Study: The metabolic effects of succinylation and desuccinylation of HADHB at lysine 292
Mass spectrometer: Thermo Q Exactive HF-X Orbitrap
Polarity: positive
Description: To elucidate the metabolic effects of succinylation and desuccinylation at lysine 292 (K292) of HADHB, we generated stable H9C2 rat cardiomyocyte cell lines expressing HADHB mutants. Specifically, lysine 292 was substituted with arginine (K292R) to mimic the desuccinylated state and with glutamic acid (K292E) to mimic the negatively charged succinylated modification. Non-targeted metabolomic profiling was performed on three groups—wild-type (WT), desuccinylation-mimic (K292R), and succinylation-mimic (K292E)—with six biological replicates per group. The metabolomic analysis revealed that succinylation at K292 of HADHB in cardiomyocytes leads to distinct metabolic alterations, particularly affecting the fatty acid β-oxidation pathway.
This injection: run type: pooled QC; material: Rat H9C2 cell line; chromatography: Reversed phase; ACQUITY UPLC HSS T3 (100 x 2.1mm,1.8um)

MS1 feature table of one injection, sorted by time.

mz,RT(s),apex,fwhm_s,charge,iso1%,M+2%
347.1358,145,1.4e6,4,-,-,-
490.7621,145,1.2e6,4,2,83,-
144.0480,145,1.0e6,4,-,-,-
187.0958,145,7.6e5,9,-,-,-
173.9846,145,7.3e5,15,-,-,-
901.3920,146,3.9e6,6,1,51,-
350.2115,146,2.6e6,4,-,-,-
244.6577,146,2.6e6,5,-,-,-
197.1281,146,1.4e6,7,-,-,-
274.1742,146,1.2e6,9,-,-,-
271.4920,146,1.1e6,4,-,-,-
310.1139,146,9.5e5,71,-,-,-
112.8959,146,9.3e5,34,-,-,-
99.5317,146,9.1e5,28,-,-,-
157.1222,146,9.0e5,71,-,-,-
435.2456,146,8.3e5,7,-,-,-
222.1123,146,8.2e5,16,-,-,-
244.1546,146,8.2e5,4,-,-,-
478.1561,146,7.5e5,4,-,-,-
130.1592,146,2.4e6,9,-,-,-
593.2661,146,1.6e6,7,-,-,-
333.5461,146,1.5e6,4,-,-,-
266.8414,146,1.5e6,4,-,-,-
231.1208,146,1.4e6,9,-,-,-
464.1292,146,1.1e6,4,-,-,-
182.0322,146,7.7e5,22,-,-,-
133.1057,146,7.7e5,15,-,-,-
295.0943,147,6.1e6,6,1,16,-
442.1463,147,5.6e6,7,1,24,-
241.1723,147,2.0e6,5,-,-,-
363.2162,147,1.2e6,4,-,-,-
192.0683,147,7.3e5,7,-,-,-
221.5766,148,5.6e6,7,2,27,-
571.3035,148,2.3e6,7,-,-,-
395.2078,148,1.9e6,4,-,-,-
307.6982,148,1.9e6,6,2,31,-
789.4077,148,1.1e6,3,-,-,-
313.1050,148,1.0e6,5,-,-,-
255.0900,149,2.8e6,8,-,-,-
260.1516,149,1.4e6,4,-,-,-
221.1285,149,1.3e6,4,-,-,-
327.1478,149,1.2e6,5,-,-,-
275.1605,149,1.1e6,10,-,-,-
682.3572,149,8.8e5,6,-,-,-
238.6376,149,7.3e5,8,-,-,-
148.0505,149,7.3e5,5,-,-,-
288.1643,149,4.9e6,5,2,32,-
248.0952,149,1.7e6,6,-,-,-
135.1019,149,8.1e5,4,-,-,-
336.6992,150,1.9e6,5,2,57,-
217.1547,150,1.8e6,9,-,-,-
370.2319,150,1.3e6,6,3,90,-
498.2717,150,1.1e6,4,-,-,-
682.1085,150,9.5e5,5,-,-,-
267.1342,150,8.9e5,3,-,-,-
127.0394,151,6.7e6,113,-,-,-
245.1864,151,2.8e6,5,-,-,-
295.1300,151,1.7e6,7,-,-,-
97.9918,152,2.5e6,209,-,-,-
291.1461,152,2.5e6,5,2,46,-
295.1721,152,1.5e6,3,2,45,-
337.6893,152,1.2e6,5,2,62,-
375.2185,152,9.3e5,17,-,-,-
659.3359,152,8.6e5,5,-,-,-
272.1795,152,7.6e5,5,-,-,-
365.2113,152,4.4e6,5,2,39,-
407.2280,152,2.4e6,5,-,-,-
237.1231,152,2.2e6,5,-,-,-
143.0340,152,1.8e6,40,-,-,-
348.0706,152,1.1e6,21,-,-,-
323.6836,152,1.1e6,6,-,-,-
368.8649,152,1.1e6,5,3,87,-
217.1800,152,7.5e5,12,-,-,-
338.2189,153,1.3e6,5,3,63,-
495.2209,153,9.3e5,6,-,-,-
299.6998,154,2.4e6,5,-,-,-
191.0081,154,1.0e6,19,-,-,-
354.2089,154,1.0e6,13,-,-,-
267.0429,155,1.6e6,8,-,-,-
263.1416,155,1.3e6,6,-,-,-
201.1100,155,1.2e6,11,-,-,-
213.9826,155,1.1e6,70,-,-,-
411.2265,155,1.0e6,5,3,83,-
368.0953,155,8.9e5,4,-,-,-
375.0179,155,8.2e5,5,-,-,-
153.0110,155,7.8e5,41,-,-,-
314.7052,155,3.3e6,5,2,38,-
372.2197,155,1.8e6,5,2,29,-
330.8410,155,1.2e6,5,-,-,-
491.2528,155,1.1e6,6,3,104,-
390.2238,155,8.1e5,3,-,-,-
312.6825,155,7.3e5,8,-,-,-
518.6089,156,1.4e6,3,3,90,-
215.0893,156,9.1e5,14,-,-,-
138.4954,156,7.4e5,15,-,-,-
321.1309,157,3.5e6,5,-,-,-
373.9644,157,3.1e6,5,2,57,-
510.4493,157,1.2e6,6,-,-,-
436.1448,157,1.2e6,11,-,-,-
120.9664,157,8.6e5,29,-,-,-
322.1748,157,8.1e5,5,-,-,-
356.4502,157,7.7e5,5,-,-,-
265.1549,158,2.7e6,6,-,-,-
374.2127,158,2.0e6,5,-,-,-
504.2822,158,1.4e6,5,-,-,-
510.0506,158,9.6e5,6,-,-,-
137.0961,158,8.2e5,21,-,-,-
510.2484,158,1.6e6,5,-,-,-
121.0649,158,1.2e6,43,-,-,-
513.7870,158,1.0e6,3,-,-,-
98.0971,158,7.6e5,11,-,-,-
204.0686,158,7.4e5,14,-,-,-
120.0813,159,8.2e6,9,1,9,-
406.1972,159,1.6e6,4,-,-,-
405.9472,159,1.5e6,4,2,52,-
495.7372,159,9.1e5,3,-,-,-
362.2226,159,9.0e5,5,-,-,-
103.0547,159,8.9e5,19,-,-,-
405.0093,159,8.8e5,7,-,-,-
487.7647,159,8.5e5,4,-,-,-
319.2098,159,8.3e5,9,-,-,-
428.7494,159,8.2e5,5,-,-,-
684.1978,159,7.9e5,18,-,-,-
237.1293,160,2.4e6,5,2,25,-
402.7350,160,2.1e6,4,2,44,-
320.0779,160,1.3e6,4,-,-,-
412.2302,160,7.5e5,9,-,-,-
84.0450,161,4.6e6,59,-,-,-
268.8257,161,3.8e6,4,3,57,-
141.0913,161,3.7e6,9,-,-,-
181.0841,161,2.7e6,7,-,-,-
409.2304,161,2.4e6,4,3,58,-
410.4805,161,1.9e6,4,-,-,-
201.1477,161,1.0e6,6,-,-,-
281.8418,161,9.1e5,4,-,-,-
202.9697,161,8.7e5,21,-,-,-
119.0354,161,8.3e5,4,-,-,-
388.2043,161,8.0e5,8,-,-,-
314.0917,161,7.6e5,5,-,-,-
573.2783,161,5.5e6,4,2,62,-
246.1702,161,5.5e6,9,1,15,-
153.1389,161,1.9e6,7,-,-,-
213.1428,161,1.5e6,8,-,-,-
760.7250,161,1.4e6,4,-,-,-
130.1227,161,7.7e5,4,-,-,-
297.0839,162,7.2e6,6,-,-,-
579.2963,162,2.1e6,5,-,-,-
361.5464,162,1.6e6,4,-,-,-
245.0996,162,1.6e6,7,-,-,-
346.1974,162,1.2e6,7,-,-,-
223.1177,162,9.3e5,6,-,-,-
219.1744,162,7.7e5,24,-,-,-
318.2015,163,2.0e6,4,-,-,-
568.3241,163,1.9e6,4,-,-,-
448.2569,163,1.2e6,5,-,-,-
285.2050,163,7.6e5,4,-,-,-
221.1224,164,2.9e6,4,-,-,-
712.2162,164,1.9e6,4,-,-,-
231.6392,164,1.9e6,7,-,-,-
148.1062,164,1.1e6,6,-,-,-
625.9890,164,9.9e5,3,-,-,-
96.9224,164,8.8e5,26,-,-,-
245.1863,164,7.5e6,6,1,16,-
469.7421,164,5.0e6,5,2,44,-
469.9940,164,4.7e6,4,-,-,-
623.4411,164,3.5e6,8,-,-,-
376.1935,164,3.0e6,4,-,-,-
623.1904,164,2.6e6,5,-,-,-
333.6686,164,2.2e6,5,2,60,-
376.3943,164,2.0e6,4,-,-,-
261.6407,164,1.9e6,5,-,-,-
375.9945,164,1.9e6,5,-,-,-
343.2182,164,1.3e6,8,-,-,-
508.2928,164,1.2e6,5,3,84,-
773.3353,165,4.8e6,4,1,37,-
623.3182,165,2.8e6,7,2,38,-
623.5670,165,2.0e6,8,-,-,-
712.0751,165,1.5e6,6,-,-,-
220.1179,165,1.5e6,11,-,-,-
302.2073,165,1.2e6,6,-,-,-
341.8067,166,3.9e6,8,-,-,-
667.0914,166,3.0e6,5,-,-,-
325.6691,166,2.6e6,5,2,41,-
342.0071,166,2.1e6,5,-,-,-
712.5107,166,1.6e6,5,-,-,-
456.8456,166,1.5e6,6,-,-,-
127.0870,166,1.3e6,14,-,-,-
568.6708,166,1.3e6,3,-,-,-
284.8162,166,1.1e6,3,-,-,-
456.6447,166,1.1e6,4,-,-,-
174.1127,166,1.0e6,13,-,-,-
351.1667,166,8.6e5,4,-,-,-
424.1217,166,7.6e5,5,-,-,-
341.4065,167,7.7e6,10,-,-,-
666.8408,167,3.2e6,4,2,60,-
574.6937,167,2.2e6,5,-,-,-
279.1850,167,1.6e6,6,-,-,-
574.8938,167,1.3e6,5,-,-,-
227.1452,167,9.2e5,5,-,-,-
517.2656,167,8.5e5,6,-,-,-
